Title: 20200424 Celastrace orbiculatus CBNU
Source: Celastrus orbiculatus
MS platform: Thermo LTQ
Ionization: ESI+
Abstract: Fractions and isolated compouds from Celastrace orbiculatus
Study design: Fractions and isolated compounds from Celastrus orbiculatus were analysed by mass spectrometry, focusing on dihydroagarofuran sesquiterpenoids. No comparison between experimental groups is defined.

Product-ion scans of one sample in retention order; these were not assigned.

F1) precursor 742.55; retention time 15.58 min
Strong:
657.51 675.48
Weak:
349.27 407.34 449.33 461.45 531.40 621.54 639.53 689.60 693.51 707.46

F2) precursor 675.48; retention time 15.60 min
Strong:
639.54 657.51
Weak:
235.27 265.23 313.40 331.27 349.25 405.41 407.47 413.35 431.44 435.25 447.53 449.42 461.36 479.36 487.37 497.46 513.33 515.43 533.45 603.63 621.53

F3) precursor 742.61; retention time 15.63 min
Strong:
657.51 675.49
Weak:
349.26 407.35 449.33 461.35 621.61 639.57 689.44 707.42

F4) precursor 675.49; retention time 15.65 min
Strong:
639.61 657.55
Weak:
265.23 321.35 331.32 349.15 387.35 389.38 405.25 413.55 429.44 431.44 449.39 461.47 479.43 487.50 495.51 497.52 515.51 531.30 555.55 561.66 585.61 603.59 621.56

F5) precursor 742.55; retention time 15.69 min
Strong:
657.50 675.49
Weak:
349.34 407.40 431.33 449.34 461.40 487.54 531.20 621.56 639.57 689.61 707.23

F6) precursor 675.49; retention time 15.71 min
Strong:
639.47 657.63
Weak:
265.16 331.26 349.20 387.29 405.38 431.49 447.44 449.39 461.38 479.49 487.44 495.47 497.34 513.34 515.51 531.37 585.62 603.54 621.59

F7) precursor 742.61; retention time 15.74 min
Strong:
657.50 675.51
Weak:
349.30 407.23 449.41 461.36 531.47 621.65 639.56 671.41 689.47 693.46 707.47

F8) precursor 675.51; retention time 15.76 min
Strong:
639.62 657.59
Weak:
265.18 331.37 349.32 387.33 403.53 405.39 431.28 443.51 447.58 449.44 461.44 469.22 495.47 497.57 513.54 515.49 531.49 555.59 585.62 603.64 621.61

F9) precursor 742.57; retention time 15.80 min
Strong:
657.52 675.58
Weak:
349.25 407.43 449.41 461.32 531.28 621.59 639.48 689.51 693.64 707.48

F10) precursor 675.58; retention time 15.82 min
Strong:
639.53 657.50
Weak:
265.22 331.38 349.16 387.29 405.31 407.31 431.48 435.13 449.42 461.43 487.67 497.54 513.45 515.51 531.30 603.45 621.62

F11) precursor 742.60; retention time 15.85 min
Strong:
657.50 675.51
Weak:
349.29 407.42 449.41 461.45 481.28 531.29 621.57 639.57 689.42 693.46 707.46

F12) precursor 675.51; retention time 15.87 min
Strong:
639.59 657.56
Weak:
235.35 253.17 265.20 293.43 321.31 331.32 349.32 387.36 405.33 429.46 431.38 443.48 449.32 461.46 479.42 487.48 495.44 497.46 513.54 515.49 585.33 603.56 621.61

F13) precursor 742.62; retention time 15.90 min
Strong:
657.53 675.48
Weak:
349.27 407.32 431.41 449.33 461.35 531.27 621.63 639.60 671.42 689.38 707.41

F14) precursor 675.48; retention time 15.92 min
Strong:
639.61 657.61
Weak:
265.21 331.24 349.30 365.30 369.49 387.30 405.32 413.43 443.48 449.46 461.44 487.49 495.42 497.44 513.47 514.93 515.56 531.36 585.44 603.59 621.64

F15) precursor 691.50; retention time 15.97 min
Strong:
277.22 321.29 579.48 603.49 647.52
Weak:
221.06 233.23 235.16 259.20 265.16 275.29 279.23 296.84 297.45 299.24 303.12 305.00 307.41 309.23 343.28 353.20 387.34 397.22 403.44 411.39 471.56 535.66 559.49

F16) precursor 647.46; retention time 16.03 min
Strong:
277.27 321.25 535.44 559.51 603.46
Weak:
190.96 207.05 209.25 217.01 221.08 233.20 235.16 255.25 265.02 271.18 279.23 299.28 303.33 305.26 309.19 315.22 343.30 353.20 403.39 447.42 491.36 515.56 629.22

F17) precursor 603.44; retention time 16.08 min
Strong:
233.20 277.19 279.12 321.28 491.39 515.52 559.50
Weak:
175.08 177.05 191.00 209.00 217.12 221.11 235.17 255.13 261.25 265.18 271.23 299.34 303.22 305.35 309.17 323.17 343.42 359.20 403.36 447.37 471.49

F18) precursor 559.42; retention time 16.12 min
Strong:
277.23 321.30 447.32
Weak:
165.03 176.96 191.07 209.06 221.11 233.19 235.18 253.08 255.18 261.24 265.20 271.16 275.27 279.21 303.21 305.27 309.26 323.29 343.25 359.32 365.36 403.26 471.43 515.47 540.99

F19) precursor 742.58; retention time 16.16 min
Strong:
657.58 675.49
Weak:
349.31 407.39 449.35 461.46 487.35 531.21 621.57 639.54 689.48 707.61

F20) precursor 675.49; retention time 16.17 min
Strong:
639.59 657.60
Weak:
247.16 265.19 321.37 331.31 349.25 369.46 387.37 389.31 405.41 413.40 431.39 447.43 449.40 461.35 479.46 487.42 495.45 497.64 513.49 515.51 603.55 621.48

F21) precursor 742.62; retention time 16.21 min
Strong:
657.51 675.47
Weak:
349.30 407.39 449.32 461.48 531.20 621.64 639.58 689.61 693.57 707.42

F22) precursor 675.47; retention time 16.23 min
Strong:
639.53 657.54
Weak:
265.19 309.17 321.13 331.40 349.20 365.27 387.41 405.37 407.37 431.43 443.32 447.43 449.46 461.42 469.45 487.47 497.51 513.53 515.45 533.51 577.49 585.64 603.62 621.55

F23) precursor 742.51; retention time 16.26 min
Strong:
657.50 675.50
Weak:
349.27 407.36 447.43 449.40 461.36 531.25 621.54 639.51 689.49 693.59 707.47

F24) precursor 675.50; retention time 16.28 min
Strong:
639.51 657.50
Weak:
265.25 321.27 331.34 349.38 365.19 387.33 405.30 431.34 447.42 449.38 461.42 479.59 497.45 513.36 515.47 531.32 585.49 603.63 621.48

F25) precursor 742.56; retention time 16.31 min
Strong:
657.49 675.51
Weak:
349.31 407.30 447.51 449.37 461.46 531.21 621.46 639.62 689.54 693.55 707.56

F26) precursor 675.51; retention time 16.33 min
Strong:
639.62 657.60
Weak:
265.18 331.33 349.33 359.28 387.40 405.37 413.59 431.44 447.27 449.40 461.45 487.39 497.36 513.40 515.40 603.55 621.57

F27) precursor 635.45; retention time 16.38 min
Strong:
220.99 265.09 309.17 353.27 371.44 397.31 415.29 441.40 529.59 547.37 591.54
Weak:
219.26 223.17 263.30 267.21 283.02 307.05 311.14 327.26 398.96 443.54 459.51 485.42 503.52 531.52 617.47

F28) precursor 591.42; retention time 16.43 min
Strong:
177.04 221.09 265.12 309.26 327.26 353.38 397.30 415.22 441.30 459.42 485.50 503.43 547.48 573.30
Weak:
175.10 219.02 222.99 239.29 267.25 283.10 307.17 311.24 350.90 355.23 370.78 371.54 380.96 529.45

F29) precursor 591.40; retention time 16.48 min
Strong:
177.04 221.04 265.18 309.20 327.25 353.28 441.15 503.49 547.53
Weak:
174.93 201.12 219.10 223.19 267.24 283.29 355.15 371.19 397.33 415.46 459.43 485.35 529.51 546.90 573.40

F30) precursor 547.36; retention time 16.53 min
Strong:
177.04 221.17 265.16 309.25 353.24 415.42 459.35 503.40
Weak:
175.10 201.02 219.07 222.92 239.25 263.03 267.28 283.24 311.28 327.26 333.36 355.35 371.40 397.31 399.38 441.21 485.59 529.51
